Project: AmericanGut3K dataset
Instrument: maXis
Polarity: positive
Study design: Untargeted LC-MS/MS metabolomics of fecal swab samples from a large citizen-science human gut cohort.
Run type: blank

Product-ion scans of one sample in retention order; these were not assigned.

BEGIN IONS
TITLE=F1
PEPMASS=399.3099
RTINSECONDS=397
125.9872 58
129.0983 76
179.1388 83
191.1200 65
223.0953 62
233.9789 99
237.2186 51
271.1465 69
299.1499 55
300.0367 39
328.9645 42
358.3096 42
397.2556 46
399.3089 999
END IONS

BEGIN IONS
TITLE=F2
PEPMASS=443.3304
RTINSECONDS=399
82.9435 37
136.9315 49
149.0190 46
164.9273 51
174.7880 54
211.0079 60
235.0916 48
262.9036 43
315.8530 44
397.8624 44
420.3272 44
440.3094 41
441.2642 49
443.3324 999
END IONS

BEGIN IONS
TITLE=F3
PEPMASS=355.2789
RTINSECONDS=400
101.0396 355
119.0708 214
161.0902 235
163.1106 241
252.0267 127
276.9877 107
293.1798 214
313.2975 141
328.9052 161
331.3011 999
332.3077 409
337.2710 201
353.2737 181
END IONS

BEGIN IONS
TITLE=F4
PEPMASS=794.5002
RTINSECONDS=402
154.0966 768
191.1033 743
254.1445 820
335.2073 871
519.2800 999
635.3676 768
644.6579 871
648.4346 845
708.4667 717
747.4933 871
748.5468 768
756.7773 743
779.3484 743
794.4977 768
END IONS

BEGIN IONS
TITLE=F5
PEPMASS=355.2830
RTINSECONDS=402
113.1307 90
129.0728 82
147.0783 66
167.0854 80
229.0878 66
267.2524 85
295.2195 64
309.0710 85
313.2916 125
331.2993 265
332.3028 284
353.2815 64
353.3155 64
355.2808 999
END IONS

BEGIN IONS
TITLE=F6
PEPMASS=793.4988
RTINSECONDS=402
133.0797 62
203.1257 69
217.1035 71
227.2012 71
747.4762 130
748.4976 78
749.0287 80
768.9846 59
789.5327 123
790.5422 137
790.9509 66
791.5933 95
791.9199 54
793.4971 999
END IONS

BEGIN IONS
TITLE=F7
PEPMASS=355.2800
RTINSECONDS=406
75.0258 64
80.9473 31
97.8799 44
131.0851 28
163.0966 27
216.1891 28
295.2762 75
305.1986 38
319.2685 35
331.2984 203
333.3082 57
353.2158 39
353.2899 39
355.2840 999
END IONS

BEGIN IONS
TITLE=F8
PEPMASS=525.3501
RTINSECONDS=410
80.9365 104
117.0876 113
139.0470 76
186.1193 248
242.2823 90
283.1834 76
291.2212 110
351.0209 79
465.3525 73
489.0675 84
509.4018 155
510.4083 115
523.3308 84
525.3519 999
END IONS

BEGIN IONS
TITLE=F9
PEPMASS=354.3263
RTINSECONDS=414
80.9515 637
81.0690 586
87.0249 551
121.0806 431
123.1150 500
127.0913 620
132.8621 517
135.0860 413
244.9953 465
251.2667 655
257.2287 413
313.2972 999
331.2938 723
350.3131 431
END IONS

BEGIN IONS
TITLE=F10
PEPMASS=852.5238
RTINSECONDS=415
211.0955 313
315.1815 313
353.2077 385
361.1461 349
380.2162 349
449.2463 337
524.4717 469
559.0344 349
587.1055 301
594.7521 517
701.4639 301
746.0280 325
797.9238 373
805.5423 999
END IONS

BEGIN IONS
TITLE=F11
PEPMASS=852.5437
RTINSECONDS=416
115.0765 185
233.2336 171
309.0658 175
341.1859 166
372.7177 151
373.1812 122
417.2041 127
512.4252 141
617.6108 141
805.5205 210
806.5281 127
818.0529 161
848.5815 175
852.5398 999
END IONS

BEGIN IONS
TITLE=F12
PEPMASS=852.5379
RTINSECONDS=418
235.0993 97
269.0282 100
285.2423 82
387.2370 79
388.3944 76
412.3047 103
436.9379 103
659.4472 85
735.4772 112
805.5357 389
823.8094 82
848.5583 85
850.2194 94
852.5410 999
END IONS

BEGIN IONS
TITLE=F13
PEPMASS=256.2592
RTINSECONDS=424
80.9476 814
83.0847 999
88.0748 814
90.0624 703
102.0911 962
184.1641 777
186.1842 999
208.8810 851
239.1452 592
END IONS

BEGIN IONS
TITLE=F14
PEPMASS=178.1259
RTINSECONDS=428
119.0525 70
143.9722 107
151.0747 46
178.1230 999
END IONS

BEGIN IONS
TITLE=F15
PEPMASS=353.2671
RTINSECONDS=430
103.0577 78
113.0758 78
126.0687 75
131.0882 94
275.2813 81
279.2574 112
304.8208 103
308.8574 100
311.8209 81
313.2962 187
330.8257 75
331.3026 585
332.3062 386
353.2684 999
END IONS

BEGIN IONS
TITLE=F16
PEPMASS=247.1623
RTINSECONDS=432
83.0612 126
106.0844 70
124.0858 999
155.9772 38
184.1748 94
189.1105 40
204.9231 52
247.1654 209
END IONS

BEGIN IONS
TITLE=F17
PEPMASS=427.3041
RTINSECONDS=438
83.0607 62
165.0913 50
223.1238 58
256.0526 66
284.8063 58
285.8094 58
287.1434 64
291.2179 56
327.1780 75
363.0411 52
389.7880 81
416.3015 77
424.1893 54
427.3016 999
END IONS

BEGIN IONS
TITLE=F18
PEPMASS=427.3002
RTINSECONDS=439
119.0874 74
123.1163 58
171.1251 36
191.1761 40
283.1749 70
284.8138 48
304.8242 44
313.0540 60
344.9938 48
386.2638 44
393.2595 36
409.2608 38
425.3485 42
427.3026 999
END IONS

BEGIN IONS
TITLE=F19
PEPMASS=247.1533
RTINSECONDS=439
82.9215 80
123.9955 62
124.0856 999
125.0815 57
128.9099 83
135.9511 46
165.1145 85
204.0851 67
206.1394 54
END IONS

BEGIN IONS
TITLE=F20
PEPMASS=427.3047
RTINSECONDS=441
95.0841 51
123.1133 51
149.1327 53
157.0946 60
190.9627 62
284.8131 72
313.2648 39
344.7097 48
365.1746 51
389.2688 44
427.3015 999
END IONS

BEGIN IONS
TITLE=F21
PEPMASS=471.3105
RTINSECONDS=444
205.9662 361
215.1443 765
231.2224 850
247.0545 383
284.8099 999
285.8112 361
287.1763 510
321.2307 531
355.1681 361
397.1207 383
419.2056 510
424.1835 808
END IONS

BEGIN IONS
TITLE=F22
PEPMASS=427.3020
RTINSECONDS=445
107.0814 49
221.1212 70
242.8313 66
286.9244 66
380.8571 56
408.1723 46
421.8885 61
425.2974 68
427.3008 999
END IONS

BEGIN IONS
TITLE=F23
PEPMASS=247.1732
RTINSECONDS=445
107.9599 55
124.0859 999
127.1097 55
134.0490 51
148.0686 77
148.0854 195
163.1358 51
176.1431 72
177.8978 48
189.1116 130
197.1223 82
203.1415 79
219.8814 75
231.1438 51
END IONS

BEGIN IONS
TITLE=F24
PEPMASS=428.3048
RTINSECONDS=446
124.1180 409
162.9032 568
167.1036 659
171.1435 999
223.9152 681
301.1277 681
315.1208 749
319.1638 704
383.1804 454
393.3108 840
426.3520 409
END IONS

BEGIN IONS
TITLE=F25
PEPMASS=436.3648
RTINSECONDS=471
98.9827 999
160.0415 75
173.0176 81
175.8949 57
178.9922 51
194.9897 78
266.8452 93
267.2201 54
358.1114 72
372.7957 54
377.2231 72
421.2675 72
END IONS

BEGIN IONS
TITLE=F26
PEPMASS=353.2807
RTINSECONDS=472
75.0256 103
95.0160 99
111.0688 103
113.0787 96
117.0733 96
125.0761 99
131.0839 99
231.2134 96
295.2807 175
308.9031 103
313.2943 308
331.3021 999
349.3260 168
353.2772 133
END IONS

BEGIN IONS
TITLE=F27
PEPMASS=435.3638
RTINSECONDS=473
98.9844 999
157.1224 93
248.0564 93
267.1728 135
270.0882 51
301.0851 80
335.1707 74
432.9173 70
433.1092 93
433.3009 189
END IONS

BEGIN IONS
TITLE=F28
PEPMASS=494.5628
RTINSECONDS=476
98.9812 86
125.1006 101
141.0522 55
171.0110 61
283.1713 61
363.1591 70
421.9085 120
453.3187 77
457.3386 49
465.3891 55
477.4538 67
491.5749 80
492.4948 61
494.5627 999
END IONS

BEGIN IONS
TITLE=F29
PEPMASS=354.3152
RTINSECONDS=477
85.0990 111
89.0446 141
99.0629 184
117.0719 358
127.1476 96
147.0818 150
149.1003 90
171.1334 120
313.2873 211
330.8321 117
331.3017 999
331.3951 90
332.3044 301
354.3145 457
END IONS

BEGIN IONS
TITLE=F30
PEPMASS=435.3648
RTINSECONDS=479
98.9836 999
175.1131 71
179.0027 100
181.0034 74
182.9951 60
196.9698 121
197.1803 71
198.9916 108
216.9823 76
263.0974 82
267.1653 200
433.3103 87
433.3786 82
435.3597 121
END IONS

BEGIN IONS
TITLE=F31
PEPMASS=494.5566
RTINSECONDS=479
98.9839 999
99.0780 483
173.1612 371
213.9164 419
242.2867 451
267.1701 371
351.1109 387
371.9363 387
375.2571 451
417.9359 387
436.2418 467
453.3354 451
484.3844 564
492.5523 483
END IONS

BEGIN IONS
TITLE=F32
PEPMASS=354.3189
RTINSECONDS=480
77.0030 59
85.0445 61
97.1023 72
99.0633 104
100.0619 72
131.0896 65
147.0835 82
181.1404 68
313.2808 254
331.1951 59
331.3030 999
332.3141 215
333.3165 125
354.3207 444
END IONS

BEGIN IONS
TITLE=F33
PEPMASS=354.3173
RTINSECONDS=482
95.0146 125
113.0780 118
117.0724 141
129.0738 78
131.0875 73
147.0802 110
295.2819 94
313.2875 133
314.2936 92
330.0441 76
331.3011 999
332.3168 99
333.2931 76
354.3216 534
END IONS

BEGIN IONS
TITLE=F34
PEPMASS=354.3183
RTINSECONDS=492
110.1035 110
121.0682 94
179.1064 103
200.9292 152
213.2023 110
310.3073 175
313.2883 155
316.2939 87
321.8269 94
331.3011 999
332.3010 356
337.3130 84
350.3065 91
354.3203 475
END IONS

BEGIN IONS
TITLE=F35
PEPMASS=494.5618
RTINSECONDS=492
83.0481 54
98.9827 180
123.1086 72
133.0816 52
160.9147 48
206.1165 79
239.1239 81
246.0621 46
268.1632 56
391.3054 52
415.1716 70
435.3408 46
491.3455 52
494.5654 999
END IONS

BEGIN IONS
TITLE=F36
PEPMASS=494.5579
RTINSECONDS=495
151.1121 99
154.0822 87
157.1203 65
175.1501 70
256.9865 80
267.8033 56
283.1743 80
322.1445 51
428.8866 68
435.3633 208
436.0897 75
492.4124 60
492.5186 53
494.5645 999
END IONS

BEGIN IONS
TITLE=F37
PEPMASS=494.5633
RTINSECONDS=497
98.9822 46
135.1166 53
207.0639 80
267.1669 49
274.0723 73
307.1166 73
328.1358 66
403.8277 63
435.2722 56
435.7402 49
494.5645 999
END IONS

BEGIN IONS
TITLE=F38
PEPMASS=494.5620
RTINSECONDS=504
85.0996 999
89.0585 783
98.9845 756
157.1221 891
205.1043 702
310.2980 621
323.1562 621
352.7239 837
355.2477 648
379.3218 675
390.0813 648
435.3451 972
460.1880 648
492.4596 702
END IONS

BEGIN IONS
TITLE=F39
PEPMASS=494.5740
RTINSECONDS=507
98.9834 999
155.0104 268
159.1394 311
209.1162 268
233.1249 494
247.9135 258
270.1158 279
270.3137 268
295.1484 268
333.0546 258
377.3130 279
475.3019 279
492.2831 408
492.4554 258
END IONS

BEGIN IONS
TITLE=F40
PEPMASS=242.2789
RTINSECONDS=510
85.1020 103
142.9668 23
148.0885 21
163.1027 24
206.8645 22
242.2823 999
END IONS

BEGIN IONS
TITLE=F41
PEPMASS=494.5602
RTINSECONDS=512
79.0515 478
98.9821 999
177.1098 408
183.2041 380
282.8213 507
294.1170 408
317.1732 478
363.1604 338
378.2303 352
435.3544 591
436.2309 422
472.2998 422
491.3071 394
492.5173 943
END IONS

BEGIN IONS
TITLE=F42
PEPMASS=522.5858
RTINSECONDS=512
89.0574 426
133.0824 413
165.8641 333
188.8993 586
190.9055 999
223.0559 320
268.1734 413
270.1491 253
270.3142 320
284.2953 253
300.0715 679
323.2209 386
328.8153 293
520.5780 759
END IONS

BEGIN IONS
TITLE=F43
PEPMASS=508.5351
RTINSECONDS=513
108.0834 333
109.1024 459
115.0751 448
117.0892 551
171.1393 345
171.9221 402
175.1327 643
214.2108 379
256.2596 999
279.2649 356
284.2904 873
449.3401 356
493.3855 379
505.3326 436
END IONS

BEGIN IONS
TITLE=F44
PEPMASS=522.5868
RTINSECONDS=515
98.9837 488
140.0663 674
152.0590 627
184.8844 511
190.8991 999
235.7597 720
260.9163 697
355.1085 558
383.2899 697
438.7423 627
479.4631 604
503.3110 650
505.4778 511
519.2971 650
END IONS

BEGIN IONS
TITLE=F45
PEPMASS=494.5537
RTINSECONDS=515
87.0469 877
98.9820 585
157.1242 536
158.1256 999
162.9017 463
267.1688 828
303.0509 828
325.1572 804
435.2665 682
437.3680 731
474.7231 487
491.2931 390
492.5265 828
END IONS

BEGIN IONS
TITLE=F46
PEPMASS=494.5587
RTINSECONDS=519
98.9793 462
99.0838 629
121.0092 740
163.9055 444
202.1168 574
205.1069 388
240.2577 444
264.2345 832
268.9551 518
281.1872 462
293.2175 425
415.2329 462
435.3647 944
492.5257 999
END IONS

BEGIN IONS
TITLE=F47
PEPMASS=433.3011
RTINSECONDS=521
98.9823 999
156.9966 40
164.9866 85
165.9856 39
179.0020 65
180.9762 39
196.9754 39
197.0126 43
201.1900 65
207.1044 39
213.0085 47
249.0736 81
321.0344 46
431.3596 107
END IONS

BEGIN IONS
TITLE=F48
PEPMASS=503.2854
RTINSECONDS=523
81.0682 108
121.0994 75
149.1282 95
154.0790 105
162.9118 92
168.0747 82
256.2620 88
302.9523 75
321.0365 95
389.7593 79
400.2375 69
458.2795 197
501.3395 170
503.2820 999
END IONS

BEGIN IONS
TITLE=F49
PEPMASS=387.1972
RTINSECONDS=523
194.9724 114
205.0896 83
262.8249 59
338.2377 101
341.1919 253
371.2302 59
385.2523 219
385.2889 160
387.1969 999
END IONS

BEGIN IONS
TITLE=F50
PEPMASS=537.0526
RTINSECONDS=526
87.0426 269
99.0828 96
115.0704 102
117.0904 205
175.1239 99
186.1243 199
195.8001 111
205.1101 105
281.3090 102
282.2770 999
283.2808 190
299.3040 207
331.0746 117
338.1271 99
END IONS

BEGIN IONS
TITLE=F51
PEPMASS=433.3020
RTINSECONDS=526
85.0985 37
90.9752 64
98.9831 999
127.1393 33
167.0663 38
194.0807 38
194.9928 48
198.9906 44
228.9977 76
230.9981 33
267.1653 52
278.7875 41
430.8649 37
433.2994 222
END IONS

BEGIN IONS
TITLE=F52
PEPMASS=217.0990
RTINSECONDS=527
176.0777 999
188.0915 680
END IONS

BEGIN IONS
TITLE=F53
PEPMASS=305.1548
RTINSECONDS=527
167.0796 70
207.1155 54
250.1072 89
289.0904 81
303.2291 62
303.3025 110
305.1550 999
END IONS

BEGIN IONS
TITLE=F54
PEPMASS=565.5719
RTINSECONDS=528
100.0772 63
281.2978 111
282.2759 511
283.2773 123
299.3051 114
309.3277 66
310.3087 466
311.3095 184
312.3270 88
327.3357 181
478.4048 68
562.3248 155
562.6261 72
565.5668 999
END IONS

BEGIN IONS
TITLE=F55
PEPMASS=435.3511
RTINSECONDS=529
98.9825 999
116.9929 86
178.9946 49
180.9799 82
197.0101 44
213.0098 45
214.0086 37
229.0008 73
247.0102 32
281.1081 36
357.2249 35
433.3021 100
END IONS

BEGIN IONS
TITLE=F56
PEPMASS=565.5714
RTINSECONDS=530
100.0807 40
143.0847 40
281.2967 106
282.2779 589
283.2825 68
299.2348 43
299.3027 113
309.3298 97
310.3090 352
310.3420 55
311.3127 141
327.3448 153
563.3835 51
565.5690 999
END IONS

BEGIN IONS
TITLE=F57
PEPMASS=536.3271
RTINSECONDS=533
137.1036 111
203.1250 120
282.2783 999
284.0106 100
284.2872 106
299.3091 154
301.7594 146
310.1086 143
356.0734 108
363.1701 114
365.1567 106
477.2996 231
478.2949 114
534.5675 108
END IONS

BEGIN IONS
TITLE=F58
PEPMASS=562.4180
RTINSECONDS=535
281.2932 167
282.2792 947
283.2826 116
299.3036 227
309.3259 167
310.3102 999
311.3130 136
327.3369 134
559.3795 114
560.3852 56
END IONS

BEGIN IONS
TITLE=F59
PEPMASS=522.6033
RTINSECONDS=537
87.0423 45
183.0812 43
190.9004 187
213.1157 48
215.1605 52
223.0659 60
244.0430 40
383.1956 37
384.7582 41
440.8445 59
519.4224 36
520.5025 40
520.5511 67
522.5969 999
END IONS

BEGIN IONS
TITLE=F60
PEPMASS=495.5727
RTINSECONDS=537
97.1001 127
98.9839 565
153.0101 188
153.0642 123
164.1239 102
179.1790 119
181.1949 131
187.0360 164
247.0566 131
283.1702 127
428.4227 111
454.3463 115
493.5315 197
495.5742 999
END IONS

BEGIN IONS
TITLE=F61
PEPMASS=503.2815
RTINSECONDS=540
121.0782 89
140.9563 61
145.9840 74
323.2392 84
353.2433 82
357.1841 59
426.0042 72
457.2754 69
458.2666 56
486.3476 54
489.0570 59
501.3218 161
501.6901 59
503.2839 999
END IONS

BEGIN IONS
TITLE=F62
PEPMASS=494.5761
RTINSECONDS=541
98.9815 999
121.0131 285
133.1084 571
136.0722 441
187.0393 584
222.1369 376
223.1429 454
252.8008 298
327.2516 376
342.8036 350
347.3242 272
453.3369 402
465.3476 298
492.5843 363
END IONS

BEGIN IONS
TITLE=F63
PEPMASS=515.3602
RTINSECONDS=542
84.0766 95
190.9027 67
225.0324 70
229.2393 67
260.8395 75
283.2639 128
284.2915 111
290.8263 150
342.3149 100
344.9026 100
512.5004 164
512.5735 78
513.4887 81
515.3552 999
END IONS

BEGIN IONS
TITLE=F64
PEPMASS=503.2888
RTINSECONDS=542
90.0524 109
199.1355 112
231.1210 83
285.8125 77
286.8157 70
290.2908 96
333.1015 93
335.9005 83
399.2408 89
477.9579 64
500.3286 83
501.3415 175
501.4113 89
503.2843 999
END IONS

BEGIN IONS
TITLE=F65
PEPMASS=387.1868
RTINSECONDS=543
98.9821 528
199.1322 356
222.1127 195
223.0457 264
231.1110 207
256.0294 345
297.1674 459
322.3307 253
338.3498 333
339.3387 195
341.1891 448
342.1990 391
385.2569 999
385.3443 195
END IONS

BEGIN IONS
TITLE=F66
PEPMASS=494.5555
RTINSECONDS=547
98.9804 999
121.0121 257
142.0819 285
149.1289 266
195.9553 314
238.2531 324
267.1758 457
363.1357 276
436.1350 324
453.3242 400
454.3472 295
475.8288 276
492.4785 266
492.5258 523
END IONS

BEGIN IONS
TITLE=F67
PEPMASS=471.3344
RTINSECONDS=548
161.1014 72
185.1549 77
202.1360 91
205.1235 66
207.1752 72
284.8109 66
312.3641 135
341.2109 88
392.2538 72
427.1629 75
456.3581 83
468.5402 124
469.3308 91
471.3292 999
END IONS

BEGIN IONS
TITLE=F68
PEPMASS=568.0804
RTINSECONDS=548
99.0801 31
117.0868 52
281.2942 194
282.2784 999
283.2821 226
299.3029 151
309.3250 109
310.3115 778
311.3136 306
327.3364 161
328.3315 36
565.5668 800
566.5717 439
END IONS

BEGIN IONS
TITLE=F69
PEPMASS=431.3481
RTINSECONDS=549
98.9858 315
165.0549 224
167.0724 164
175.0742 205
191.1033 113
192.0870 183
207.0996 205
220.1181 129
222.1304 265
278.3052 110
428.3024 126
429.2874 321
429.3194 224
431.3481 999
END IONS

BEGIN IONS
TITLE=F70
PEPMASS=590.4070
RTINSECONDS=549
175.1306 72
186.1324 46
224.9918 51
302.2166 48
309.3296 68
310.3059 151
327.3345 49
433.2428 46
587.3069 55
587.5504 999
588.3270 48
588.5523 554
588.8826 86
590.4009 314
END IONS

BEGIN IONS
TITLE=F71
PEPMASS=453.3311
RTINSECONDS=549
119.0011 53
139.0800 49
142.0898 57
186.9791 55
187.0399 308
215.1968 47
261.2503 53
283.1086 44
285.0440 40
379.1450 63
430.0418 57
451.1946 57
451.2697 42
453.3369 999
END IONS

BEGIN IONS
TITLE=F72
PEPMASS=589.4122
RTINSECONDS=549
81.0335 40
101.0530 47
203.1812 38
211.1357 35
267.8362 35
310.3086 45
329.1940 36
331.7331 46
452.2576 34
558.0405 36
565.5767 32
587.4807 46
587.5485 999
END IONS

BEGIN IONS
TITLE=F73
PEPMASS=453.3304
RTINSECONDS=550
168.9217 37
187.0359 537
190.8979 51
194.9646 45
215.1622 55
220.2127 53
283.1297 47
366.8049 47
375.2667 51
392.4039 51
436.3332 41
450.9412 47
453.3294 999
END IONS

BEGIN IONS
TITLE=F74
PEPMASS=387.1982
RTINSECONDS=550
123.1157 99
129.1108 77
178.0768 89
194.9919 96
225.0455 80
239.2087 65
283.1549 148
284.8113 80
322.3074 71
336.3348 111
341.1934 102
371.2280 71
385.2491 318
387.1989 999
END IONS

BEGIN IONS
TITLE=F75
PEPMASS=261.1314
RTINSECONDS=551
159.0440 53
189.0835 55
220.1559 55
231.0334 75
261.1306 999
END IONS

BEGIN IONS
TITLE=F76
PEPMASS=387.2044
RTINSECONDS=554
81.0683 136
161.0997 208
207.0276 220
223.0657 123
241.1004 149
251.1707 156
252.0208 162
341.2012 143
382.3792 195
385.1872 117
385.2567 999
END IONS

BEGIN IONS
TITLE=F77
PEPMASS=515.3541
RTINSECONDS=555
81.0692 72
98.9853 53
181.0836 59
181.9492 103
184.0678 61
190.9039 69
203.1281 63
208.9095 59
290.8217 53
371.2379 76
512.3353 53
512.4996 133
513.3400 65
515.3573 999
END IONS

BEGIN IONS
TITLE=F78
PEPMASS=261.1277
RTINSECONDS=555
247.0896 999
END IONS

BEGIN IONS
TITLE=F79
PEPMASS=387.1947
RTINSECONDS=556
128.1108 80
133.0837 71
230.1656 92
265.0201 50
318.3853 77
341.1924 56
349.9942 89
385.1559 86
385.2255 284
385.2900 59
385.3251 50
387.1992 999
END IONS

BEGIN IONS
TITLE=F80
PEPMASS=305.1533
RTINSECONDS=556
96.9139 58
167.1046 79
183.1177 100
251.1873 49
285.3033 100
289.2116 58
303.1452 91
303.1757 125
305.1576 999
END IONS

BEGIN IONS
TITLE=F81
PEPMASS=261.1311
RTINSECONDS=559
201.1190 73
261.1304 999
END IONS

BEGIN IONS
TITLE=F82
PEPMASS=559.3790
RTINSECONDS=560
87.0412 379
101.0564 139
159.1106 139
181.1211 155
190.9062 182
221.0938 139
233.1776 166
291.2287 240
336.0686 139
345.1788 139
469.3086 192
515.3142 246
557.3729 203
559.3767 999
END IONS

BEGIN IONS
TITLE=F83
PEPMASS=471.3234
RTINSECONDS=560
103.0385 799
120.0871 685
124.1194 971
147.0991 771
203.1288 799
204.1800 799
205.1228 971
251.0501 742
267.1411 714
284.8212 828
468.3112 771
468.4784 856
469.2796 714
469.5468 999
END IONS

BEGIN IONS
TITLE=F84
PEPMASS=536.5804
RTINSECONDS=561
281.2926 127
282.1062 81
282.2792 617
283.2811 163
284.2862 89
299.3043 142
311.3045 100
366.9271 102
371.0978 142
533.3623 110
533.5513 187
534.3249 95
534.5656 267
536.5730 999
END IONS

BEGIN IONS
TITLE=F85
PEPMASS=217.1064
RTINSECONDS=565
147.0416 49
161.0682 58
217.1039 999
END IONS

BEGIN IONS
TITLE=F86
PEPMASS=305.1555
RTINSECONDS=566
81.0598 72
158.9732 42
205.0927 57
227.0169 94
243.1657 47
254.1373 111
280.8383 64
303.1064 91
303.1461 81
303.1921 74
303.3046 59
305.1573 999
END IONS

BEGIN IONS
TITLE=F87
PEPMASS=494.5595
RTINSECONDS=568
87.0428 57
98.9849 111
155.1816 30
161.1353 26
175.1172 27
251.0335 26
255.2399 33
282.8243 29
294.3201 33
317.2048 34
375.2493 33
478.2890 29
492.3763 27
494.5646 999
END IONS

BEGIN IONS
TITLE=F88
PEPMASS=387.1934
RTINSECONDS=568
98.9826 38
151.1040 49
184.8832 38
192.8910 33
203.0652 33
208.8907 45
219.1064 42
241.2699 30
341.1928 139
371.2261 45
384.3839 38
385.2580 206
385.2854 162
387.1967 999
END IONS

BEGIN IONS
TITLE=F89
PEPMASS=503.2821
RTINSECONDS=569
115.0711 74
119.0843 93
188.0712 90
198.0846 63
203.9059 58
233.1888 53
250.2492 53
307.1912 53
418.8705 51
457.2650 51
501.1712 58
501.3379 134
501.3735 72
503.2837 999
END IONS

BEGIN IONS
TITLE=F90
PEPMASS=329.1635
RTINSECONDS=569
89.0564 473
129.0648 368
136.9248 316
158.9613 368
162.9026 438
283.1729 368
284.8069 508
313.2761 596
327.1463 666
327.1756 386
327.2119 999
327.3805 649
END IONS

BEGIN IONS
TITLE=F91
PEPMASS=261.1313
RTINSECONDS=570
87.0344 25
90.9738 46
121.0378 31
233.0798 23
245.1533 28
259.1194 79
261.1317 999
END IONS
